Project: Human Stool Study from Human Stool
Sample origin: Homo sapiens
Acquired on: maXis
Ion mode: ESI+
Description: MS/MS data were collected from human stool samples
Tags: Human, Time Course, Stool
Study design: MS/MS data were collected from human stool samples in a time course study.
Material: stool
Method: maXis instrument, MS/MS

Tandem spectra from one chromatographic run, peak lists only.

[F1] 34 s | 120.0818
Major (> 40 %)	103.0525
Moderate (10–40 %)	118.0668, 120.0782, 102.0482, 92.9026, 105.0466, 104.0554
Minor (≤ 10 %)	93.0540, 107.0716, 101.0356

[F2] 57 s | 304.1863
Major (> 40 %)	186.0903, 159.1119, 185.0815, 223.0558
Moderate (10–40 %)	187.0930, 222.0639, 108.0682, 159.0909, 145.0980, 221.0585, 170.0653, 107.0585, 206.0279, 189.8734, 219.0466, 141.1442, 169.0572, 139.0891, 221.0328, 263.9085, 220.8313, 123.0457

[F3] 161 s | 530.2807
Major (> 40 %)	215.1395
Moderate (10–40 %)	157.0994, 201.1201, 185.0893, 229.1172, 159.0869, 229.1490, 200.1822, 302.1703, 130.0626, 217.0832, 227.0958, 385.4385, 469.2418, 187.1054, 230.1313, 367.0522, 457.1480, 148.0841, 291.1330, 354.9557, 400.2913

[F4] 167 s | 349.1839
Major (> 40 %)	349.1824
Moderate (10–40 %)	129.1026, 143.0811, 203.1198, 136.0732, 173.1234, 158.0599, 312.1143, 332.0908, 252.0511, 282.1127, 283.1131, 101.1035, 132.1061, 166.0580, 206.1258, 193.0687, 208.1146, 112.0863, 137.0102, 131.0640, 191.7869

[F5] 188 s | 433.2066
Major (> 40 %)	433.2055
Moderate (10–40 %)	136.0751, 187.1428
Minor (≤ 10 %)	263.1358, 173.1307, 185.1302, 219.1333, 127.0868, 183.1087, 201.1208, 317.0551, 215.1419, 242.1568, 250.1616, 179.1658, 308.0102, 355.2031, 169.1333, 200.1404, 129.1056, 337.1954, 229.1104

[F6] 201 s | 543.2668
Major (> 40 %)	279.1334
Moderate (10–40 %)	110.0720, 336.2012, 439.1563, 280.1366, 195.0863, 510.1942
Minor (≤ 10 %)	237.1346, 482.1975, 324.1320, 306.1213, 226.1261, 522.2634, 265.1309, 318.1913, 279.1791, 167.0930, 440.1590, 393.2230

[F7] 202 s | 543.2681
Major (> 40 %)	279.1332
Moderate (10–40 %)	110.0727, 439.1563, 195.0872, 280.1367, 336.2027
Minor (≤ 10 %)	324.1314, 510.1936, 482.2004, 237.1349, 393.2226, 166.0607, 318.1939, 337.2071, 233.1289, 373.1333, 187.0710, 182.0808

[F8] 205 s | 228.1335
Major (> 40 %)	181.0760, 154.0659, 199.0855
Moderate (10–40 %)	182.0787, 155.0650
Minor (≤ 10 %)	200.0882, 209.0761, 179.0583, 161.0637

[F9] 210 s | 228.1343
Major (> 40 %)	181.0757
Moderate (10–40 %)	154.0653, 199.0856, 155.0642, 182.0790, 200.0880
Minor (≤ 10 %)	110.0713, 180.0678, 127.0759, 137.0495, 103.9350, 98.9603, 158.0946, 182.9552, 147.1011, 171.0927, 65.0736, 122.0272, 130.0621, 170.0776, 153.9779, 154.0306

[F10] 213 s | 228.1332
Major (> 40 %)	181.0750, 199.0872, 154.0630
Moderate (10–40 %)	182.0768, 155.0705, 107.0853, 153.0608, 147.0260, 204.9768, 147.1104, 126.0940, 181.1073, 186.0980, 145.0706, 187.1299, 158.0893, 127.0538, 131.0706, 155.0947, 127.9716, 150.9834, 136.9335

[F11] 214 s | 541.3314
Major (> 40 %)	229.1531, 157.1333
Moderate (10–40 %)	339.2010, 185.1283, 101.0692, 230.1569, 214.1549, 242.1479, 187.1064, 313.1850, 209.0872, 181.0980, 129.1017, 202.1522, 158.1319
Minor (≤ 10 %)	244.1275, 132.1004, 197.1275, 201.1242, 156.0137, 225.1278, 215.1408

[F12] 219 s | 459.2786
Major (> 40 %)	215.1394, 217.1358, 169.1341
Moderate (10–40 %)	133.0847, 227.1730, 197.1299, 201.1199, 130.0506, 110.0693, 297.0669, 340.2217, 199.0742, 177.1119, 217.0802, 285.1169, 226.0659, 129.1010, 136.0760, 283.0983, 289.1604, 231.1684, 216.1349

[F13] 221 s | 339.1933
Major (> 40 %)	196.0973
Moderate (10–40 %)	197.0794, 136.0751, 181.0973, 164.0698, 137.0824, 229.1514, 151.0750, 137.0624
Minor (≤ 10 %)	130.0891, 182.0780, 138.1268, 194.1177, 122.0576, 182.0985, 154.0842, 152.0785, 163.0862, 239.1031, 110.0721, 261.1592, 103.0595

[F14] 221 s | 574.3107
Major (> 40 %)	156.0111, 287.0167
Moderate (10–40 %)	279.1326, 285.0188, 158.0090, 286.0244, 157.0143, 183.1104
Minor (≤ 10 %)	289.0177, 108.0419, 120.0829, 157.1317, 215.1358, 287.1349, 159.0097, 160.0074, 136.0775, 129.1019, 229.1527, 201.1287, 385.2202, 132.0115

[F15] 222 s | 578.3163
Major (> 40 %)	279.1339
Moderate (10–40 %)	183.1145, 201.1232, 280.1358
Minor (≤ 10 %)	120.0803, 215.1376, 281.1408, 173.1287, 295.1542, 214.1704, 187.1042, 166.0881, 197.1295, 217.1342, 158.0072, 136.0736, 172.0692

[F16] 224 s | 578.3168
Major (> 40 %)	279.1328, 183.1120
Moderate (10–40 %)	215.1410, 280.1372, 171.1494, 201.1249, 156.0126, 187.1079, 200.1359, 282.1793, 136.0776, 281.1320, 155.1213, 164.0685, 120.0794, 217.1348, 212.1081, 249.1184, 165.0542, 197.1333
Minor (≤ 10 %)	295.1461, 187.1438

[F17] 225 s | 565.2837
Major (> 40 %)	565.2841
Moderate (10–40 %)	285.0200, 156.0120
Minor (≤ 10 %)	215.1373, 226.1140, 207.1172, 108.0469, 563.2392, 451.0956, 166.0870, 120.0807, 283.1248, 250.1675, 170.0572, 322.1433, 322.1076, 146.0646, 398.0644, 182.0559, 193.1077, 240.0971, 204.0676

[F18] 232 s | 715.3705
Major (> 40 %)	715.3711
Minor (≤ 10 %)	185.1260, 270.1114, 713.3785, 393.1718, 660.2545, 433.6773, 233.1285, 311.1640, 242.1525, 360.1795, 631.2173, 344.0854, 171.0668, 440.6637, 267.1824, 306.1597, 376.1778, 223.1173, 229.1557, 502.4690, 559.6807

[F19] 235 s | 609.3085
Major (> 40 %)	609.3076
Minor (≤ 10 %)	210.1026, 329.0796, 215.1364, 138.0589, 159.0733, 259.1522, 129.1012, 229.1215, 486.1835, 257.0710, 251.1363, 182.0743, 279.1273, 406.1976, 186.1225, 358.2278, 421.1720, 120.0802, 285.1811, 156.0106, 589.2925

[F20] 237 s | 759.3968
Major (> 40 %)	759.3964
Minor (≤ 10 %)	500.2661, 233.1638, 300.1995, 756.3607, 507.4175, 400.6519, 740.3373, 229.1515, 490.1932, 152.0746, 431.1224, 479.7183, 345.1527, 470.9814, 540.2977, 757.7805, 155.0718, 381.2108, 571.7928, 156.0170, 157.0964

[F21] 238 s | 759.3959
Major (> 40 %)	759.3987
Minor (≤ 10 %)	136.0763, 244.1261, 500.2733, 388.1845, 233.1225, 245.1310, 719.3063, 129.1028, 670.9106, 358.1690, 393.1566, 280.1406, 110.0658, 616.6455, 174.2218, 183.1462, 443.7191, 518.5560, 486.2056, 562.0296, 195.1181

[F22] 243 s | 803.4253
Major (> 40 %)	803.4241
Minor (≤ 10 %)	177.0986, 753.4047, 801.3404, 443.1793, 411.2291, 637.7212, 342.2314, 447.0458, 514.6526, 441.1228, 565.0308, 419.6847, 380.0904, 483.1949, 194.1171, 374.1849, 565.2796, 675.2943, 513.0215, 549.1453, 339.3856

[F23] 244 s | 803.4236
Major (> 40 %)	803.4233
Minor (≤ 10 %)	357.1405, 801.4661, 782.4305, 528.2744, 633.4716, 753.1702, 507.2390, 545.1746, 437.1823, 229.0976, 287.1497, 463.4416, 481.4575, 594.3176, 133.0840, 552.5370, 608.2263, 313.1976, 549.1575, 324.1046, 675.7955

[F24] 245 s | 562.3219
Major (> 40 %)	215.1378
Moderate (10–40 %)	229.1562, 234.1624, 136.0739, 261.1590, 302.1682, 279.1276, 157.0973, 120.0824, 173.1272, 216.1418, 141.0624, 233.1642, 235.1105, 248.0927, 190.0975, 185.0902, 217.0776, 273.1045, 150.0909
Minor (≤ 10 %)	304.1180, 348.1917

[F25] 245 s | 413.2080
Major (> 40 %)	129.1019, 410.6984, 157.1329, 411.2120, 273.1203, 229.1505, 120.0815, 255.1594, 410.2036, 250.1390, 118.0896, 230.0945, 133.0644, 186.1326, 196.0981, 235.1024, 227.1732, 164.0710, 187.1045, 241.1256, 216.0625, 166.0819

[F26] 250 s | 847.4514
Major (> 40 %)	847.4494
Minor (≤ 10 %)	187.1075, 133.0819, 333.1513, 216.0935, 777.3316, 243.1312, 493.1913, 618.3100, 420.1535, 405.1985, 629.4063, 341.2193, 416.2592, 503.4725, 699.6699, 359.6971, 421.1319, 138.0592, 301.1790, 403.1513, 604.5576

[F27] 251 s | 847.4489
Major (> 40 %)	847.4496
Minor (≤ 10 %)	585.3030, 397.1687, 832.4823, 137.0566, 349.0960, 237.1431, 614.9630, 376.1972, 569.2862, 576.2513, 244.1341, 607.3414, 414.2054, 562.7912, 468.2166, 516.0698, 514.0713, 740.6811, 830.4216, 161.0677, 432.7151

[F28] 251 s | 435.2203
Major (> 40 %)	432.7142, 433.2078, 432.2115, 435.2197, 410.6929, 120.0845, 390.1806
Moderate (10–40 %)	143.0691, 342.1414, 331.1730, 278.1581, 189.0406, 306.1633, 136.0774, 99.0437, 219.0766, 159.0870, 121.0840, 215.1389, 129.1012, 186.1245, 187.1442

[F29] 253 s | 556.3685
Major (> 40 %)	217.1182, 229.1536
Moderate (10–40 %)	227.1743, 199.1804, 136.0763, 218.1230, 120.0824, 326.1773, 183.1484, 199.1040, 541.2420, 212.0988, 355.1605, 187.1091, 207.1125, 300.1822, 327.2036, 183.1112, 159.0822, 200.1853, 215.1418
Minor (≤ 10 %)	396.0700

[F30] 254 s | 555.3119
Major (> 40 %)	229.1526, 217.1171
Moderate (10–40 %)	230.1592, 199.1766, 120.0831, 227.1733, 183.1476, 136.0746
Minor (≤ 10 %)	215.1368, 412.1862, 229.1126, 201.1235, 227.1030, 258.1092, 284.1238, 301.1525, 130.1053, 367.1638, 426.2540, 187.1015, 129.1060, 155.0829

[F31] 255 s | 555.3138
Major (> 40 %)	229.1541
Moderate (10–40 %)	230.1576, 217.1196, 227.1767
Minor (≤ 10 %)	199.1803, 284.1209, 227.0999, 384.7042, 483.2526, 120.0824, 413.1867, 129.1033, 395.1577, 183.1489, 200.1863, 331.2067, 328.1866, 454.2285, 155.0802, 412.1863, 199.1069, 183.1106

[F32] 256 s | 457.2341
Major (> 40 %)	457.2346, 454.2218, 454.7306
Moderate (10–40 %)	187.1442, 199.1805, 133.0842, 111.0460, 120.0832, 215.1366, 167.0757, 432.2152, 155.0700, 185.1046, 393.2082, 136.0752, 199.0987, 227.1707, 349.1872, 132.1020, 233.1487, 119.0509, 229.1541

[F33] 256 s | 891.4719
Major (> 40 %)	891.4764
Moderate (10–40 %)	457.2639, 227.1017, 276.1335
Minor (≤ 10 %)	458.2701, 340.1845, 199.1073, 120.0838, 333.1601, 188.0928, 389.1743, 773.3696, 434.1980, 498.2497, 531.2564, 231.1709, 269.1236, 341.1849, 660.2974, 243.1087, 626.3339, 499.2587

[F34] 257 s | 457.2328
Major (> 40 %)	454.2279, 457.2300, 187.1441, 454.7278
Moderate (10–40 %)	199.1819, 136.0759, 217.1011, 432.2130, 233.1504, 120.0845, 215.1353, 155.0743, 133.0901, 212.1147, 349.1817, 393.2098, 455.2292, 253.0851, 433.2065, 437.2402, 229.1523, 253.1735

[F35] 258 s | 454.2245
Major (> 40 %)	454.2232
Moderate (10–40 %)	120.0799, 229.1548, 349.1799, 277.1025, 261.1288, 233.0685, 129.1018, 113.0615, 119.0006, 432.2114, 136.0757, 166.0601, 217.0845, 225.0926, 286.1543, 133.0858, 305.1546, 217.1058, 378.1782, 412.1645
Minor (≤ 10 %)	215.1375

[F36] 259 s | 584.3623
Major (> 40 %)	229.1542
Moderate (10–40 %)	199.1786, 230.1552, 227.1758, 132.1017, 209.0939, 136.0744, 120.0825, 358.1968, 290.1395
Minor (≤ 10 %)	341.1823, 318.0564, 199.1079, 187.0755, 183.1454, 231.1639, 322.1843, 181.0963, 232.1190, 311.1743, 340.1843, 227.1009

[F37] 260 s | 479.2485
Major (> 40 %)	479.2422, 476.2356, 476.7412
Moderate (10–40 %)	120.0815, 136.0756, 187.1454, 137.0607, 477.2373, 189.0423, 393.2119, 217.1004, 243.1152, 173.0798, 238.0726, 305.1550, 344.1407, 277.0956, 139.0792, 455.2157, 191.1158, 454.2243, 180.1084

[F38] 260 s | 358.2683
Major (> 40 %)	199.1795
Moderate (10–40 %)	120.0824, 245.1857, 227.1765, 276.8070, 132.1020, 233.0659, 126.0931, 229.1152, 197.1670, 225.0659, 98.0982, 207.0575, 183.1841, 210.1431, 317.1782, 197.1255, 222.1222, 151.0202, 251.0757
Minor (≤ 10 %)	181.0589, 141.1002

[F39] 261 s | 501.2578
Major (> 40 %)	501.2575, 498.2502
Moderate (10–40 %)	498.7513, 229.1550, 499.2473, 120.0804, 201.1186, 215.1370, 136.0736, 173.1275, 318.1418, 305.1597, 261.1233, 185.1571, 186.1660, 214.1595, 226.1541, 143.1169, 393.2087, 203.0663, 345.1466, 174.1371

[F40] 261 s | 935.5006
Major (> 40 %)	935.5026
Minor (≤ 10 %)	135.0903, 133.0846, 492.2423, 914.5046, 244.1311, 243.1124, 504.4538, 830.3614, 917.4003, 157.0858, 745.1669, 521.1168, 774.3079, 788.2200, 680.8067, 701.2106, 159.1286, 248.0965, 404.1533, 554.2827, 384.0730

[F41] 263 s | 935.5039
Major (> 40 %)	935.5032
Minor (≤ 10 %)	113.0596, 816.3536, 262.1090, 244.1320, 403.6821, 538.2075, 300.0897, 111.0565, 329.1737, 447.2016, 642.1767, 712.8016, 481.2527, 602.6361, 187.1084, 314.1376, 568.6656, 656.6181, 421.1848, 503.0888, 517.2174

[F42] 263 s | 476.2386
Major (> 40 %)	476.2369
Moderate (10–40 %)	454.2234, 263.1383, 349.1818, 305.1586, 185.1667, 229.1553, 161.0647, 433.2056, 120.0801, 251.0847, 454.7245
Minor (≤ 10 %)	130.0533, 233.0690, 259.0823, 261.1264, 277.0949, 121.0854, 393.2099, 207.0532, 301.1236, 294.1656

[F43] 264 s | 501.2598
Major (> 40 %)	501.2603, 120.0798
Moderate (10–40 %)	498.7556, 155.0754, 498.2478, 129.1048, 189.0510, 268.1676, 499.2513, 379.1743, 350.1884, 411.1708, 132.1058, 439.2096, 481.2681, 159.0727, 229.1511, 166.0868, 169.1313, 121.0827, 159.0921, 233.1557

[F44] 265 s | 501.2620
Major (> 40 %)	501.2595, 498.7522, 498.2477
Moderate (10–40 %)	133.0858, 349.1828, 229.1521, 177.1100, 476.7397, 393.2059, 261.1293, 111.0437, 215.1371, 379.1738, 136.0759
Minor (≤ 10 %)	183.1492, 305.1580, 217.1104, 194.0781, 328.1499, 327.2113, 477.2459, 207.0482

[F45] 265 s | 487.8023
Major (> 40 %)	120.0814, 233.1637, 129.1015
Moderate (10–40 %)	234.1660, 169.0949, 349.1831, 342.2188, 242.1526, 261.1611, 261.1291, 131.1162, 186.1234, 305.1590, 393.2097, 111.0478, 103.0564, 371.2067, 215.1381, 314.1849, 133.0894, 473.3196, 141.1022

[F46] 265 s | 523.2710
Major (> 40 %)	523.2711, 520.2612
Moderate (10–40 %)	120.0816, 136.0762, 520.7654, 217.1032, 129.1017, 229.1506, 498.7458, 521.2640, 498.2670, 357.1774, 261.1294, 130.0894, 393.2039, 133.0602, 233.0674, 437.2372, 212.1029, 368.1716
Minor (≤ 10 %)	245.0655, 219.1441

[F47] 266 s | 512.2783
Major (> 40 %)	215.1371, 393.2092, 185.1302, 229.1535
Moderate (10–40 %)	157.1338, 155.0758, 120.0779, 263.1030, 453.2126, 510.2156, 349.1786, 397.1794, 216.1412, 129.1030, 328.2271, 390.2198, 479.2337, 217.0972, 301.1647, 175.0400, 177.1071, 230.1624

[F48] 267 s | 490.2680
Major (> 40 %)	120.0820, 233.1614, 129.1012, 133.0883, 349.1799
Moderate (10–40 %)	305.1506, 229.1514, 177.1114, 217.1017, 155.0694, 199.1776, 173.0787, 131.1169, 136.0739, 215.1424, 393.2101, 186.1252, 299.1564, 187.0915, 476.2465, 151.1008, 111.0434

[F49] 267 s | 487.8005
Major (> 40 %)	120.0802, 129.1041, 233.1654, 437.2313, 133.0868
Moderate (10–40 %)	137.0603, 349.1817, 186.1275, 177.1104, 199.1785, 111.0439, 243.1314, 136.0806, 305.1622, 102.0550, 141.1053, 261.1318, 393.2116, 389.1892, 320.0912, 199.0943, 338.1380

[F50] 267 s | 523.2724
Major (> 40 %)	523.2684, 520.2693, 520.7598
Moderate (10–40 %)	393.2009, 136.0751, 261.1321, 120.0809, 521.2729, 349.1826, 133.0853, 217.0999, 173.0782, 498.7535, 437.2364, 161.0761, 433.2179, 223.1050, 227.1851, 221.0947, 301.1600, 318.1737, 321.1198

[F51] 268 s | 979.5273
Major (> 40 %)	979.5256
Minor (≤ 10 %)	133.0855, 215.1405, 155.0726, 536.2307, 134.0918, 670.6379, 881.1305, 414.1689, 665.1771, 876.2753, 349.1479, 514.1296, 137.0589, 277.1246, 178.1159, 760.3990, 858.2575, 431.2013, 708.7525, 723.3981, 430.2937

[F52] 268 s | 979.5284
Major (> 40 %)	979.5298
Minor (≤ 10 %)	229.1563, 243.1230, 603.1649, 664.1982, 213.1273, 364.6599, 534.2556, 584.0502, 186.0874, 308.1244, 311.1885, 542.7035, 244.1218, 316.2478, 823.7130, 129.1020, 312.1887, 347.1154, 622.7856, 646.1316, 199.0751

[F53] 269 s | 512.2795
Major (> 40 %)	215.1395, 185.1268
Moderate (10–40 %)	137.0806, 157.1353, 229.1522, 143.1180, 217.1001, 181.0735, 305.1546, 213.1518, 119.0528, 217.1222, 385.1879, 216.1442, 136.0752, 137.0551, 230.1535, 183.1473, 256.1406, 329.1496, 130.0656, 159.0892

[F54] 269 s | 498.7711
Major (> 40 %)	120.0799, 476.7369, 136.0758, 226.1221, 305.1582, 217.0977, 437.2277, 423.2143, 393.2052, 215.1363, 261.1269, 454.2206, 476.2379, 349.1805, 113.0554, 177.1153, 371.1753, 184.1510, 133.0865, 143.1168, 192.1108, 327.1362

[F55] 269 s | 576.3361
Major (> 40 %)	229.1539, 271.1762, 233.1660, 279.1328
Moderate (10–40 %)	187.1403, 120.0816, 411.1364, 129.1017, 553.7571, 199.1797, 228.1297, 171.1139, 215.1387, 203.0776, 261.1558, 316.1804, 173.1292, 157.1352, 190.0892, 300.1733, 230.1583, 132.9594

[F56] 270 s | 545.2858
Major (> 40 %)	545.2843
Moderate (10–40 %)	542.7747, 136.0776, 215.1393, 542.2786, 349.1786, 305.1595
Minor (≤ 10 %)	543.2753, 187.1430, 229.1506, 120.0800, 217.1117, 261.1260, 520.2578, 157.1311, 393.2039, 207.1245, 110.0717, 301.1495, 225.1157, 189.0403, 454.2857

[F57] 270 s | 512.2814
Major (> 40 %)	229.1537
Moderate (10–40 %)	171.1120, 230.1564, 261.1246, 136.0749, 215.1384, 217.1000, 393.2090, 143.1165, 349.1786, 211.1417, 305.1554, 183.1491, 120.0814, 419.2205, 129.1018
Minor (≤ 10 %)	437.2358, 213.1565, 185.0259, 300.1992, 151.0970, 298.2155

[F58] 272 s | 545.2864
Major (> 40 %)	545.2876
Moderate (10–40 %)	542.2740, 136.0778, 542.7786, 349.1856, 187.1416, 543.2771, 228.1300, 215.1389, 217.1145, 393.1991, 305.1618
Minor (≤ 10 %)	239.1510, 287.1398, 173.0929, 173.1280, 543.7762, 111.0447, 146.0950, 299.1747, 188.1442, 277.0891

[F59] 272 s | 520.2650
Major (> 40 %)	520.2643
Moderate (10–40 %)	261.1318, 498.2460, 349.1802, 437.2350, 393.2049
Minor (≤ 10 %)	177.1078, 136.0732, 410.2061, 305.1606, 415.1939, 133.0868, 277.0928, 306.1621, 477.2295, 95.0496, 215.1396, 243.1311, 189.0492, 251.0767, 365.1371, 181.0560

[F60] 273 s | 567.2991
Major (> 40 %)	567.2978
Moderate (10–40 %)	564.7892, 393.2094, 564.2894
Minor (≤ 10 %)	136.0788, 520.2630, 349.1860, 229.1569, 235.1126, 565.2876, 159.0878, 195.0600, 304.1299, 233.0774, 437.2370, 197.1296, 120.0794, 548.2844, 183.1155, 321.1212, 178.0842, 129.0996

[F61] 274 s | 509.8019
Major (> 40 %)	229.1525, 261.1249, 393.2094, 133.0857, 230.1592
Moderate (10–40 %)	129.0993, 283.1064, 235.1484, 139.0419, 342.2379, 180.1032, 437.2385, 287.1610, 477.2202, 349.1833, 185.1653, 305.1450, 137.0590, 202.0900, 228.1391, 124.0536, 461.2493

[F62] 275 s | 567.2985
Major (> 40 %)	567.2994
Moderate (10–40 %)	564.2924, 565.2861, 564.7887, 133.0851, 120.0830, 261.1267, 305.1541, 181.0499
Minor (≤ 10 %)	228.1336, 159.0904, 481.2622, 542.2762, 393.2121, 217.1057, 201.1277, 181.0861, 306.1661, 243.1304, 544.1771, 471.2062, 235.1020

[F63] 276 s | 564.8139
Major (> 40 %)	133.0854, 393.2115, 349.1823, 129.1020, 437.2376, 199.0976, 130.0644, 217.1039, 155.0673, 219.1208, 137.0577, 159.0924, 136.0735, 265.1460, 287.1474
Moderate (10–40 %)	173.0931, 286.1333, 340.2026, 233.0691, 261.1293, 364.0288, 139.0417
